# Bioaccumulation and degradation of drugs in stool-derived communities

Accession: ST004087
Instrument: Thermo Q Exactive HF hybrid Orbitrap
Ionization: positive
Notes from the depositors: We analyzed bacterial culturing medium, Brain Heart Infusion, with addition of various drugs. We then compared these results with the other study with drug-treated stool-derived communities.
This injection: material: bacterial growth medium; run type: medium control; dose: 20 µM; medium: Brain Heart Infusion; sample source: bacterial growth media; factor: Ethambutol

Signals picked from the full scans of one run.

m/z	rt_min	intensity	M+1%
310.213	1.89	7.0e5	-
457.339	1.89	6.5e5	-
328.187	1.89	4.8e5	-
118.123	1.89	4.3e5	-
129.066	1.89	4.0e5	-
244.202	1.89	3.8e5	-
354.166	1.89	3.8e5	-
252.171	1.89	3.6e5	-
269.186	1.90	3.7e6	-
275.103	1.90	1.2e6	-
155.082	1.90	1.1e6	-
271.144	1.90	1.0e6	-
127.087	1.90	8.5e5	-
305.150	1.90	8.4e5	-
489.308	1.90	7.8e5	32
219.113	1.90	5.8e5	-
331.198	1.90	4.7e5	-
624.246	1.90	4.5e5	-
194.118	1.90	4.2e5	-
651.371	1.90	4.2e5	-
325.187	1.90	4.0e5	-
200.103	1.90	3.6e5	-
136.076	1.90	3.5e5	-
261.090	1.90	3.3e5	-
505.230	1.90	2.2e6	29
603.268	1.90	2.1e6	-
237.160	1.90	1.6e6	11
416.323	1.90	8.1e5	21
347.197	1.90	7.5e5	-
224.128	1.90	6.4e5	-
586.382	1.90	6.1e5	35
372.224	1.90	5.0e5	-
520.241	1.90	4.8e5	-
150.078	1.90	4.5e5	-
382.184	1.90	4.3e5	-
337.224	1.90	3.9e5	-
180.113	1.90	3.9e5	-
239.150	1.90	3.9e5	-
343.129	1.90	3.5e5	-
273.160	1.91	4.6e6	17
324.203	1.91	1.8e6	15
542.283	1.91	9.0e5	25
455.323	1.91	8.5e5	36
501.271	1.91	8.2e5	-
568.298	1.91	7.5e5	32
399.224	1.91	7.3e5	-
140.107	1.91	6.6e5	-
113.071	1.91	6.6e5	-
110.060	1.91	6.1e5	-
324.129	1.91	6.1e5	-
196.145	1.91	5.6e5	-
256.133	1.91	5.3e5	-
590.284	1.91	4.9e5	-
372.213	1.91	4.7e5	-
503.253	1.91	4.0e5	-
265.118	1.91	3.9e5	-
431.265	1.91	3.4e5	-
232.154	1.92	2.2e6	14
507.282	1.92	1.8e6	33
165.102	1.92	1.1e6	-
169.257	1.92	1.0e6	-
68.130	1.92	9.2e5	-
66.116	1.92	7.9e5	-
312.130	1.92	6.7e5	-
511.149	1.92	6.3e5	-
266.187	1.92	5.9e5	-
188.139	1.92	4.3e5	-
84.126	1.92	4.0e5	-
91.055	1.92	3.5e5	-
365.182	1.93	3.9e6	18
120.081	1.93	2.2e6	11
153.041	1.93	2.1e6	-
206.085	1.93	2.0e6	11
134.071	1.93	1.7e6	-
128.107	1.93	1.7e6	-
270.145	1.93	1.1e6	-
479.212	1.93	1.0e6	24
203.049	1.93	8.9e5	-
329.043	1.93	8.3e5	-
211.108	1.93	6.9e5	-
133.072	1.93	6.8e5	-
275.139	1.93	6.2e5	-
370.070	1.93	5.2e5	-
202.180	1.93	5.1e5	-
141.066	1.93	4.9e5	-
103.055	1.93	4.2e5	-
404.254	1.93	4.2e5	-
581.366	1.93	3.7e5	-
339.167	1.93	3.4e5	-
222.171	1.93	3.1e6	11
427.219	1.93	1.7e6	20
479.262	1.93	1.4e6	-
324.064	1.93	1.1e6	-
231.134	1.93	9.3e5	-
274.176	1.93	5.7e5	-
701.388	1.93	4.7e5	-
322.187	1.93	4.4e5	-
330.181	1.93	4.3e5	-
251.101	1.93	4.2e5	-
406.197	1.93	4.1e5	-
